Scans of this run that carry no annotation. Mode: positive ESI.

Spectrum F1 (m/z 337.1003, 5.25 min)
strong (>30%): 203.0437 230.1384 245.0443 250.0342 270.9218 275.1603 276.9935 279.8091 285.9893 329.1936

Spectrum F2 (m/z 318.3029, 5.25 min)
strong (>30%): 318.2999
medium (5-30%): 115.0404 115.0745 150.0712 203.9672 264.2732 281.2457 282.2619 300.2913 316.1866

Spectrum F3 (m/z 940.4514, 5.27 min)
strong (>30%): 313.2737 475.1734 532.3008 940.4576
medium (5-30%): 170.0881 299.1383 314.2682 476.1601 514.2918 937.3329

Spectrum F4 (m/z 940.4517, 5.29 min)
strong (>30%): 313.2737 532.3033 940.4547
medium (5-30%): 299.1404 475.1766 533.3063 562.3210 580.3235 922.4725 923.4664

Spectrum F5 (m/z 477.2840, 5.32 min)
strong (>30%): 335.2556 458.2663
medium (5-30%): 243.2088 261.2253 304.2674 336.2625 408.1753 415.1955 433.2332 477.2771

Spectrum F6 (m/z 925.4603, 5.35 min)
strong (>30%): 313.2758 314.2760 532.3036 925.4563
medium (5-30%): 152.0724 221.0428 350.1484 533.3092 580.3145 742.3638

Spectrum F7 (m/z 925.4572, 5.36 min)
strong (>30%): 313.2724 314.2806 532.3027 925.4586
medium (5-30%): 140.0725 188.0957 514.2953 532.2534 562.2479 922.0128

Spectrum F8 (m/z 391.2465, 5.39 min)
strong (>30%): 391.2448
medium (5-30%): 165.0590 225.9393 240.0726 294.2137 328.9004 331.9443 368.9889 369.0205 389.2302

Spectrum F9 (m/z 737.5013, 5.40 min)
strong (>30%): 737.5088
medium (5-30%): 136.9169 184.0705 254.1428 317.8769 383.0984 429.4244 640.3111 649.0893 703.4927

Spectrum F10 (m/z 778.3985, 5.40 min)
strong (>30%): 313.2739 532.3019 778.3979
medium (5-30%): 188.0906 314.2787 533.3069 562.3102 724.3734 742.3706 760.3906

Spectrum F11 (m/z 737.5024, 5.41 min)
strong (>30%): 737.5040
medium (5-30%): 148.0127 184.0719 366.1648 518.5806 595.5410 685.5997 734.3527
weak (<5%): 331.8562 694.8802

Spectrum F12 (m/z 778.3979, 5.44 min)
strong (>30%): 188.0939 313.2752 532.3038 778.4042
medium (5-30%): 206.1036 314.2814 514.2966 533.3047 562.3283 760.3863

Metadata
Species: Homo sapiens
Mass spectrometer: impact
Sample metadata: extract: ethanol-water (9:1); time: day 0; method: C18 reverse phase, ESI positive, Maxis Impact HD; clinical group: healthy; material: feces
Project: Malawi Legume Study
Accession: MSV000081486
